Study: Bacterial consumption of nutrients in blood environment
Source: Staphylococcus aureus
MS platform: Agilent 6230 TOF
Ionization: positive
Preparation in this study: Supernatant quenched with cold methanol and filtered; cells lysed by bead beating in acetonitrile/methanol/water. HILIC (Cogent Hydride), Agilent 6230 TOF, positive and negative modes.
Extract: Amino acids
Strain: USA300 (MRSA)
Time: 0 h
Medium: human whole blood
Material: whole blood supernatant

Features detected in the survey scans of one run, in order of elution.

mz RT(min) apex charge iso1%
173.116 13.10 3.4e4 - -
199.136 13.10 2.7e4 - -
215.113 13.10 1.9e4 - -
437.234 13.10 1.3e4 - -
233.079 13.10 1.3e4 - -
147.020 13.10 1.1e4 - -
303.087 13.10 1.1e4 - -
263.170 13.10 1.1e4 - -
229.201 13.10 9.0e3 - -
239.114 13.12 4.8e4 - -
182.070 13.12 2.5e4 - -
436.723 13.12 2.1e4 - -
257.133 13.12 1.3e4 - -
222.112 13.12 1.3e4 - -
246.132 13.12 9.3e3 - -
127.122 13.13 2.2e4 - -
141.033 13.13 1.8e4 - -
296.818 13.13 1.4e4 - -
194.652 13.13 8.4e3 - -
308.222 13.15 1.7e4 - -
196.090 13.15 1.5e4 - -
254.159 13.15 1.0e4 - -
189.112 13.15 1.0e4 - -
381.216 13.15 8.5e3 - -
280.166 13.15 8.2e3 - -
297.156 13.17 1.3e4 - -
249.209 13.17 8.9e3 - -
260.128 13.18 3.9e4 - -
518.252 13.18 2.0e4 - -
73.586 13.18 1.4e4 - -
325.156 13.18 1.3e4 - -
257.138 13.18 1.2e4 - -
195.159 13.20 1.7e4 - -
323.182 13.20 8.5e3 - -
494.311 13.20 8.1e3 - -
200.640 13.22 1.4e4 - -
238.114 13.22 1.0e4 - -
156.150 13.23 3.7e4 - -
237.106 13.23 2.2e4 - -
323.045 13.23 8.9e3 - -
357.253 13.25 2.8e4 1 28
287.246 13.25 1.6e4 - -
239.185 13.25 1.5e4 - -
295.205 13.25 1.5e4 - -
173.176 13.25 9.9e3 - -
269.115 13.27 4.0e4 - -
159.150 13.27 2.4e4 - -
127.044 13.28 3.0e4 - -
310.206 13.28 1.7e4 - -
303.092 13.30 9.5e3 - -
292.254 13.30 8.9e3 - -
443.225 13.32 1.2e4 - -
443.736 13.33 8.4e3 - -
262.100 13.35 8.8e3 - -
305.117 13.35 7.8e3 - -
84.995 13.37 1.2e4 - -
141.092 13.38 4.0e4 - -
245.236 13.38 2.1e4 - -
148.655 13.38 1.3e4 - -
307.133 13.38 8.8e3 - -
189.063 13.38 8.7e3 - -
224.102 13.38 8.1e3 - -
127.067 13.40 2.4e4 - -
296.309 13.40 2.1e4 - -
215.118 13.42 2.2e4 - -
369.249 13.42 1.5e4 - -
192.061 13.42 9.4e3 - -
159.011 13.43 9.4e3 - -
257.131 13.45 1.0e4 - -
216.053 13.45 9.8e3 - -
431.247 13.45 9.6e3 - -
506.765 13.45 9.4e3 - -
560.984 13.47 1.9e4 3 81
327.131 13.47 9.8e3 - -
211.115 13.48 3.1e4 - -
237.109 13.48 2.5e4 - -
271.108 13.48 1.9e4 - -
297.149 13.48 8.3e3 - -
420.992 13.50 1.4e4 - -
263.180 13.50 9.7e3 - -
246.123 13.50 9.6e3 - -
211.466 13.50 9.0e3 - -
316.193 13.52 3.3e4 2 36
210.103 13.52 2.0e4 - -
248.095 13.53 1.4e4 - -
233.080 13.53 1.1e4 - -
381.226 13.53 8.3e3 - -
257.236 13.55 1.4e4 - -
560.653 13.55 1.2e4 - -
309.143 13.55 1.1e4 - -
451.306 13.55 8.7e3 - -
200.034 13.55 8.4e3 - -
249.106 13.57 1.3e4 - -
189.060 13.57 9.4e3 - -
200.030 13.57 9.1e3 - -
310.058 13.58 9.2e3 - -
307.137 13.58 8.9e3 - -
351.180 13.60 8.9e3 - -
215.120 13.62 2.4e4 - -
182.114 13.62 1.9e4 - -
